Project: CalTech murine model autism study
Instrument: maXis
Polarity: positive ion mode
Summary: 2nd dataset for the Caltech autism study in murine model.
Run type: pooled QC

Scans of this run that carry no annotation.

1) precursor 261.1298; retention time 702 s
123.060	8
136.000	7
136.971	12
145.064	7
148.080	8
179.101	6
202.886	8
202.927	8
210.888	8
217.157	7
221.888	8
231.890	7
234.139	9
244.111	9
245.163	11
259.120	7
259.287	12
261.134	100

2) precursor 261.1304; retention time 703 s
80.948	10
137.116	9
138.080	13
160.965	7
190.015	7
190.138	11
204.077	7
212.889	10
220.873	9
228.880	9
231.886	4
233.908	9
238.890	8
252.176	7
253.182	5
261.129	100

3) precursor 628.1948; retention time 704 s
207.035	15
223.064	57
224.063	17
225.045	54
226.042	11
267.000	19
281.054	19
285.010	31
297.082	12
299.059	31
300.065	11
355.073	65
356.069	24
371.101	100
372.103	19
373.098	21
445.122	20
446.122	19

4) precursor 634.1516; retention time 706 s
223.062	10
224.065	24
225.061	16
286.014	10
302.066	11
356.078	7
357.069	19
358.068	11
361.034	8
373.102	16
374.101	10
375.101	16
430.086	9
447.132	11
586.650	8
632.561	8
632.630	10
634.149	100

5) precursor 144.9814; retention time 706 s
75.943	18
84.025	11
85.041	28
99.057	13
116.969	9
121.965	100
126.967	17
126.992	6
131.962	33
144.983	54

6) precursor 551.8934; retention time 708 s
122.060	33
135.001	52
148.049	35
149.045	36
166.093	100
217.992	31
298.082	29
304.977	29
358.768	30
402.744	34
509.501	35
539.498	29
543.387	46
543.885	55
544.371	35
548.419	31
549.367	39
549.921	46

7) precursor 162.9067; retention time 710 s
122.054	10
132.018	14
133.989	11
136.979	9
143.961	8
162.906	100

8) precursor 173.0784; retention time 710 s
87.044	5
121.983	9
133.934	7
149.963	6
151.940	9
169.947	5
173.078	100

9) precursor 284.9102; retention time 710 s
82.946	15
116.971	15
168.033	12
192.859	12
210.879	12
227.148	15
233.899	66
235.896	13
238.874	16
239.148	12
244.094	15
244.831	17
261.895	100
262.899	33
279.910	12
280.907	23
283.158	12
283.222	12

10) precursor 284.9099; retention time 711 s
95.087	26
116.974	37
133.977	24
138.133	18
203.888	19
210.881	43
212.879	26
215.881	21
220.875	40
227.940	33
228.886	17
233.900	30
235.894	22
244.886	36
246.167	20
261.893	100
263.889	40
283.157	51

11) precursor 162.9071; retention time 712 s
116.073	13
117.963	9
123.091	15
124.039	7
135.971	7
138.099	12
159.984	7
162.907	100

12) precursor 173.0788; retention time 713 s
104.991	8
113.952	7
128.103	12
132.982	5
145.016	7
151.941	14
173.077	100

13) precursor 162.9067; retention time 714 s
119.972	6
120.037	6
124.039	4
134.974	12
137.083	7
143.956	7
151.987	10
162.905	100

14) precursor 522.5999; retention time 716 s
130.073	3
141.090	4
184.892	4
188.905	4
190.904	4
239.169	3
245.836	3
291.283	3
329.815	3
356.848	3
370.719	5
419.396	4
428.856	3
437.141	4
439.697	3
456.783	4
492.019	3
522.600	100

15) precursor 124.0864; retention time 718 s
115.969	2
124.086	100

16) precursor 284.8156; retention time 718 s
83.086	20
115.073	21
119.053	19
135.009	46
150.107	19
151.012	26
163.141	22
177.071	22
216.925	29
218.859	17
218.914	17
233.907	22
238.823	23
249.043	18
261.892	100
262.901	26
263.890	35
283.106	18

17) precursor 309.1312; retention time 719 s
80.949	8
159.078	8
218.998	7
258.863	7
269.000	9
270.903	5
290.880	5
306.866	13
309.127	100

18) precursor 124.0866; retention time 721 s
80.049	2
124.086	100

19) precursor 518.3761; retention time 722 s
249.065	33
305.129	28
306.133	5
361.192	70
362.196	17
417.258	38
418.258	19
473.319	100
474.322	25
515.348	6
518.381	46

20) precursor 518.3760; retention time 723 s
173.035	7
249.064	13
250.071	5
305.131	34
361.191	48
362.197	24
417.255	53
418.255	16
470.985	4
473.320	100
474.325	22
475.323	7
515.358	4
518.376	37

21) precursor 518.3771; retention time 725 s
170.987	30
176.064	26
236.929	26
249.066	91
265.139	30
266.995	29
299.189	29
305.124	59
349.228	35
361.197	100
362.183	60
417.268	70
473.306	72
474.303	36
515.344	50
516.357	38
516.401	48
518.378	30

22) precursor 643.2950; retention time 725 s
177.113	6
223.061	6
237.114	9
250.079	6
253.105	7
267.065	11
295.176	7
325.143	7
414.979	9
422.747	7
566.255	6
595.604	10
602.532	9
605.004	6
640.408	15
640.903	6
641.548	14
643.291	100

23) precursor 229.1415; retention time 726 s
116.978	15
133.979	12
133.991	11
145.953	28
147.096	12
155.975	11
163.968	20
165.970	8
182.899	15
184.884	5
187.989	17
201.975	10
205.005	8
205.997	10
212.119	12
229.144	100

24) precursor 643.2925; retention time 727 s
89.055	51
115.056	31
133.089	51
245.852	35
274.947	31
338.963	35
369.226	27
383.187	36
412.686	30
446.701	31
547.464	33
582.893	27
596.693	36
623.507	37
625.433	34
640.417	45
640.539	100
641.167	34

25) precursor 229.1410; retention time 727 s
116.987	8
117.964	14
125.951	11
133.972	10
155.986	12
167.927	9
173.082	10
181.976	27
183.028	7
184.054	4
187.980	9
196.092	9
203.881	7
205.995	10
207.027	12
211.122	14
229.141	100

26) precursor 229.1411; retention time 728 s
115.962	13
119.962	6
142.993	3
145.035	5
149.087	7
163.035	13
163.964	9
181.972	6
186.981	7
206.939	4
211.120	8
226.215	10
229.140	100

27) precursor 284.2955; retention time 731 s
83.086	16
210.882	11
215.887	26
220.872	30
228.855	13
228.893	11
230.859	15
233.903	51
234.903	12
238.881	24
243.878	42
245.901	12
259.905	11
261.894	100
262.893	26
275.278	15
279.904	27
282.273	14

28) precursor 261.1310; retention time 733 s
126.967	7
151.014	11
186.109	8
194.867	7
200.990	11
211.880	7
218.915	9
220.843	7
220.867	5
230.856	10
261.133	100

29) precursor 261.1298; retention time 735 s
80.947	13
91.958	5
178.090	7
187.098	5
210.867	6
210.887	4
218.986	5
228.889	4
229.146	6
261.131	100

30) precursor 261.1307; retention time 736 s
80.949	11
90.975	12
133.979	16
135.003	22
136.002	9
148.080	7
161.090	6
177.014	5
206.050	8
218.129	7
218.876	8
219.957	9
231.142	7
231.878	8
233.897	5
236.866	9
246.905	7
261.132	100

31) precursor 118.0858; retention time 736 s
75.058	6
118.084	100

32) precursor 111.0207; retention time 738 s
79.002	16
88.003	21
96.020	12
97.010	100
98.001	12
100.014	10
100.944	4
106.012	20
109.018	27
111.023	13

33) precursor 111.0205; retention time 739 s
79.001	12
88.004	100
97.008	56
98.008	10
98.050	12
98.089	10
100.011	37
101.950	13
109.023	13

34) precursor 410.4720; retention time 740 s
82.943	5
134.995	8
208.912	5
215.259	4
239.998	4
260.942	5
265.248	5
270.120	5
281.300	6
290.858	4
296.891	4
320.950	4
326.850	7
342.761	4
362.878	5
400.658	5
408.315	5
410.470	100

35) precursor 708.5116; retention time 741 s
184.888	17
209.085	13
327.078	20
383.139	19
439.201	24
479.024	13
495.272	99
504.690	14
551.328	45
607.400	19
608.398	21
663.459	71
664.467	20
665.456	20
704.808	13
705.476	12
706.780	34
708.516	100

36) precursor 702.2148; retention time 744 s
167.056	19
223.063	60
225.044	38
266.996	18
281.050	37
285.010	37
297.082	18
299.062	56
300.067	19
355.068	86
356.071	22
359.026	40
371.101	100
372.106	38
373.098	19
429.087	33
445.119	56
446.115	18

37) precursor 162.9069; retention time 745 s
116.967	5
119.033	8
121.019	7
121.073	7
123.076	8
141.984	9
143.953	6
162.906	100

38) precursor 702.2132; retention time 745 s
223.063	38
225.045	29
267.000	17
281.050	25
283.032	12
285.010	27
299.061	59
355.070	92
356.068	22
357.067	17
359.030	38
371.103	100
372.101	24
373.089	21
429.089	42
445.123	45
446.124	26
702.209	13

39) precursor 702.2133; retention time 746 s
184.073	28
223.065	46
225.043	30
267.004	23
281.051	37
285.012	34
297.082	23
299.059	32
355.070	61
356.079	23
357.063	23
359.028	41
371.099	70
372.102	25
429.087	42
445.124	100
446.120	24
702.218	25

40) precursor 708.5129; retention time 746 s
82.946	4
184.074	6
357.072	6
383.141	13
439.202	25
440.206	11
441.212	6
495.269	48
496.277	19
497.275	5
551.329	50
552.336	18
607.389	48
608.397	20
663.454	74
664.458	23
706.766	7
708.508	100

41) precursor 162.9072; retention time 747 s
98.940	9
117.973	11
121.951	10
136.988	7
160.957	10
162.909	100

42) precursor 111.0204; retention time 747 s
78.999	24
88.009	100
97.008	26
100.013	35
101.121	29
106.016	88
109.019	31

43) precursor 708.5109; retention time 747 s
172.196	5
327.079	12
383.141	18
384.144	9
439.205	49
440.209	11
478.541	6
495.265	68
496.271	28
551.329	62
552.343	12
607.393	47
608.399	18
663.457	73
664.462	35
665.465	10
706.786	9
708.513	100

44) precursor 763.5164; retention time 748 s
101.071	100
102.070	7
184.073	7
621.494	16
622.494	8
763.520	8

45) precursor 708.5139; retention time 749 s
327.076	15
383.147	22
439.206	53
440.207	13
495.268	81
496.273	29
497.291	9
551.329	82
552.333	20
607.303	8
607.389	71
608.391	35
609.399	7
652.467	8
663.458	94
664.459	28
665.456	9
708.515	100

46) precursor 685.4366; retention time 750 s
184.074	3
185.078	1
223.127	1
264.275	1
320.257	1
369.345	2
439.205	2
443.360	1
552.336	1
553.336	2
608.424	1
609.347	1
609.400	3
625.107	1
660.950	1
674.110	1
683.493	1
685.437	100

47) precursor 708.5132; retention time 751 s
327.076	14
383.136	15
384.147	10
439.205	57
440.199	11
495.270	77
496.266	23
497.273	14
551.330	100
552.330	17
607.395	92
608.397	36
663.458	95
664.455	49
665.460	13
706.453	7
706.775	21
708.513	95

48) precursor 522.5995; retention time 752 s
80.948	2
87.048	4
165.930	2
184.886	3
190.899	3
196.035	2
197.080	2
202.078	2
299.006	2
315.193	2
348.987	2
363.769	2
410.817	2
456.728	2
464.682	2
476.902	2
520.591	2
522.596	100

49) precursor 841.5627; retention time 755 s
184.073	100
251.078	17
320.010	14
420.275	16
421.283	80
422.292	39
559.509	16
617.522	21
671.630	17
672.625	87
673.625	38
674.623	16
755.346	14
837.612	16
838.559	14
838.701	15
839.547	16
839.620	18

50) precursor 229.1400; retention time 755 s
87.975	9
91.980	9
139.988	9
142.999	5
147.114	7
163.969	7
184.891	9
187.980	12
188.107	6
188.145	9
189.118	10
213.106	9
229.140	100

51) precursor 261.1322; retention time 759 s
118.963	9
122.096	8
126.966	6
133.062	15
207.136	11
215.131	8
223.881	8
232.876	9
235.927	12
261.131	100

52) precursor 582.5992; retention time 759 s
254.249	4
281.272	7
281.297	8
282.281	100
283.280	25
299.306	26
349.857	4
537.462	5
537.531	56
538.539	21

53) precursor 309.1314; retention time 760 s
80.947	6
90.977	6
132.989	7
184.891	11
220.905	9
227.928	6
237.116	4
240.077	7
242.845	7
303.901	7
307.110	5
307.189	14
309.132	100

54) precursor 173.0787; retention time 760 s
126.971	10
128.147	7
130.062	12
131.061	5
151.932	9
173.078	100

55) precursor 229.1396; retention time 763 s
133.976	7
142.991	5
148.084	6
182.900	6
187.132	8
187.986	15
205.989	5
211.170	10
220.866	8
229.142	100

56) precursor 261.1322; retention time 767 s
80.949	10
90.978	9
115.967	8
117.958	10
129.074	18
146.908	10
161.075	12
171.080	12
175.110	6
203.112	9
205.126	12
229.801	8
233.898	5
256.891	11
261.131	100

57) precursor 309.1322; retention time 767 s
80.948	10
107.967	9
138.031	8
140.903	9
142.902	8
184.888	19
190.887	11
190.968	15
222.908	7
242.857	12
254.767	12
264.831	8
286.864	8
291.256	12
309.135	100

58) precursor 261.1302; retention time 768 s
90.973	6
126.966	4
133.064	7
135.000	4
136.970	4
189.090	5
203.105	7
215.880	5
218.888	4
218.925	5
219.992	5
233.905	6
245.141	5
261.132	100

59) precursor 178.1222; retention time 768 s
80.947	11
120.085	13
132.083	10
133.994	12
135.926	7
137.924	15
159.976	14
160.962	13
162.088	5
178.125	100

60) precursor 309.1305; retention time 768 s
80.945	12
182.023	9
224.142	7
235.061	7
242.845	4
244.844	8
252.103	5
252.877	6
255.900	5
267.052	6
271.064	8
282.794	5
309.129	100

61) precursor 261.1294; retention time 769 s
80.947	100
120.080	51
123.092	46
134.980	67
135.003	53
163.101	65
194.015	51
210.879	35
215.109	26
227.029	81
259.280	53

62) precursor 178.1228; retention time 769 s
99.053	7
119.006	8
119.046	13
135.923	13
137.924	15
151.094	12
153.938	16
155.957	5
161.112	11
178.120	100

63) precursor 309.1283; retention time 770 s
80.946	9
82.943	17
90.978	6
116.843	8
138.908	5
140.905	10
153.017	9
168.036	9
188.969	12
224.102	8
238.947	12
307.150	8
309.130	100

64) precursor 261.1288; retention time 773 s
80.949	11
116.971	3
134.999	16
186.116	4
188.943	5
201.141	5
205.121	6
218.011	7
220.775	3
221.099	4
230.887	3
235.036	6
256.887	2
261.130	100

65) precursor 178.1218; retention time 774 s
118.086	8
119.049	13
136.049	6
153.934	18
155.928	9
173.940	8
178.120	100

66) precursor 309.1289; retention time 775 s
82.943	81
97.104	66
109.099	72
135.088	69
146.092	81
162.904	100
169.106	100
203.075	94
240.971	81
242.054	50
252.857	78
280.986	81

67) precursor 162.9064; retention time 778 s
74.933	7
119.976	6
124.074	6
135.986	7
136.087	7
143.936	7
143.956	6
146.074	5
146.979	7
162.909	100

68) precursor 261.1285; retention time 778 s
80.950	7
117.074	8
121.064	10
124.088	9
132.984	7
133.974	8
147.081	8
161.092	10
171.907	6
189.090	6
206.115	7
219.188	7
243.851	7
245.150	12
259.185	5
261.128	100

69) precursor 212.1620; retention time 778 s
82.944	25
130.085	81
169.089	48
170.186	21
199.025	17
212.163	100

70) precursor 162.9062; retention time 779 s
83.061	9
127.978	7
135.970	8
136.988	7
139.024	8
162.909	100

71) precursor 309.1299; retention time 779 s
80.948	8
140.901	8
143.041	14
162.900	8
168.019	14
175.026	8
176.061	6
196.162	6
211.172	8
224.093	10
240.960	9
242.064	14
249.910	8
252.884	8
274.089	8
275.906	9
307.144	8
309.132	100

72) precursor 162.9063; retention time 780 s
82.943	10
119.975	5
124.083	13
124.100	7
126.968	10
127.974	6
135.973	7
139.989	9
154.975	10
162.905	100

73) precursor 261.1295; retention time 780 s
90.976	16
90.987	11
95.086	7
132.985	5
135.002	6
148.031	7
159.037	11
180.120	7
218.138	7
218.992	14
233.898	5
241.889	11
243.890	7
245.067	7
259.163	6
261.129	100

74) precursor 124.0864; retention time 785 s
112.950	2
124.087	100
